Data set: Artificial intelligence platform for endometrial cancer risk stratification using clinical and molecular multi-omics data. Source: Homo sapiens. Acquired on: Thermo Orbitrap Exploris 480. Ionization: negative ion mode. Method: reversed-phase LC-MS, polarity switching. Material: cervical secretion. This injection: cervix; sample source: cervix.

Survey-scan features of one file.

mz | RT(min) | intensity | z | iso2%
221.155 | 7.14 | 6.4e6 | 1 | -
83.025 | 7.15 | 3.9e6 | - | -
210.077 | 7.17 | 3.4e6 | 1 | -
315.196 | 7.19 | 4.8e6 | 1 | -
473.218 | 7.22 | 4.1e6 | 1 | -
448.307 | 7.29 | 1.3e7 | 1 | 5
471.134 | 7.30 | 2.9e6 | 1 | 65
267.124 | 7.33 | 2.9e6 | 1 | -
158.975 | 7.35 | 6.7e6 | - | -
115.921 | 7.35 | 6.5e6 | - | -
194.082 | 7.36 | 5.0e6 | 1 | -
265.130 | 7.37 | 4.6e6 | 1 | -
341.173 | 7.37 | 3.1e6 | 1 | -
335.223 | 7.41 | 3.3e6 | 1 | -
115.921 | 7.42 | 6.5e6 | - | -
116.928 | 7.42 | 5.1e6 | - | -
83.025 | 7.42 | 4.3e6 | - | -
385.199 | 7.42 | 3.2e6 | 1 | 3
146.966 | 7.43 | 1.1e7 | - | -
121.029 | 7.43 | 3.1e6 | - | -
429.226 | 7.43 | 2.9e6 | 1 | -
374.291 | 7.46 | 3.0e6 | 1 | -
293.161 | 7.48 | 3.0e7 | 1 | 6
233.103 | 7.48 | 4.5e6 | - | -
83.025 | 7.50 | 4.3e6 | - | -
157.123 | 7.52 | 4.7e7 | 1 | -
239.126 | 7.52 | 4.6e6 | 1 | -
317.212 | 7.53 | 1.3e7 | 1 | 3
146.966 | 7.53 | 1.3e7 | - | -
116.928 | 7.53 | 6.3e6 | - | -
323.222 | 7.55 | 4.3e6 | 1 | -
115.921 | 7.56 | 7.2e6 | - | -
277.181 | 7.58 | 2.4e8 | 1 | 2
319.228 | 7.58 | 1.7e7 | 1 | 3
359.184 | 7.58 | 6.1e6 | 1 | -
83.025 | 7.58 | 5.4e6 | - | -
205.160 | 7.58 | 3.8e6 | 1 | -
381.166 | 7.58 | 3.7e6 | 1 | -
91.022 | 7.58 | 3.4e6 | - | -
313.078 | 7.58 | 3.1e6 | 1 | 13
297.047 | 7.58 | 2.8e6 | - | -
299.163 | 7.59 | 1.2e7 | 1 | 2
362.158 | 7.59 | 3.5e6 | 1 | -
100.933 | 7.61 | 1.5e7 | - | -
511.249 | 7.63 | 3.0e6 | 1 | -
233.154 | 7.65 | 3.7e7 | 1 | 1
275.165 | 7.65 | 3.2e6 | 1 | -
247.170 | 7.66 | 4.0e6 | 1 | -
356.280 | 7.72 | 5.2e6 | 1 | -
391.285 | 7.76 | 6.1e6 | 1 | 4
321.243 | 7.83 | 5.8e6 | 1 | -
115.076 | 7.87 | 3.3e6 | - | -
171.139 | 7.88 | 3.1e7 | 1 | -
100.934 | 7.88 | 2.0e7 | - | -
115.921 | 7.88 | 1.1e7 | - | -
116.928 | 7.88 | 7.1e6 | - | -
83.025 | 7.88 | 5.4e6 | - | -
121.029 | 7.88 | 3.1e6 | - | -
356.280 | 7.89 | 7.9e6 | 1 | 3
294.244 | 7.89 | 5.2e6 | 1 | -
354.265 | 7.89 | 3.1e6 | 1 | -
269.212 | 7.89 | 2.9e6 | 1 | 3
429.301 | 7.93 | 3.0e6 | 1 | -
146.966 | 7.95 | 1.4e7 | - | -
294.244 | 7.99 | 2.9e6 | 1 | -
221.155 | 8.00 | 6.5e6 | 1 | -
83.025 | 8.02 | 5.6e6 | - | -
295.228 | 8.03 | 5.0e6 | 1 | 2
311.223 | 8.04 | 3.1e6 | 1 | -
146.966 | 8.05 | 1.4e7 | - | -
250.145 | 8.09 | 4.5e7 | 1 | 1
498.930 | 8.09 | 3.1e6 | 1 | -
165.041 | 8.12 | 5.5e6 | 1 | 7
602.346 | 8.16 | 4.8e6 | 1 | 8
277.144 | 8.16 | 4.2e6 | 1 | -
528.309 | 8.16 | 4.0e6 | 1 | 6
524.278 | 8.16 | 3.8e6 | 1 | 7
115.921 | 8.17 | 9.9e6 | - | -
116.928 | 8.17 | 7.1e6 | - | -
319.228 | 8.17 | 5.4e6 | 1 | -
295.228 | 8.17 | 3.6e6 | - | -
83.025 | 8.19 | 6.6e6 | - | -
185.155 | 8.20 | 9.7e6 | 1 | -
100.933 | 8.22 | 2.1e7 | - | -
578.346 | 8.22 | 2.0e7 | 1 | 7
504.309 | 8.22 | 1.7e7 | 1 | 5
361.238 | 8.22 | 8.9e6 | 1 | -
581.320 | 8.22 | 3.0e6 | 1 | -
146.966 | 8.23 | 1.4e7 | - | -
500.278 | 8.24 | 1.7e7 | 1 | 6
116.928 | 8.24 | 7.5e6 | - | -
115.076 | 8.24 | 3.8e6 | - | -
121.029 | 8.24 | 3.5e6 | - | -
205.159 | 8.25 | 2.3e8 | 1 | 1
528.273 | 8.25 | 1.2e7 | 1 | 8
319.228 | 8.25 | 4.1e6 | 1 | -
277.166 | 8.29 | 1.3e8 | 1 | 6
233.103 | 8.29 | 4.9e6 | - | -
337.187 | 8.29 | 3.8e6 | 1 | -
323.171 | 8.29 | 2.9e6 | 1 | -
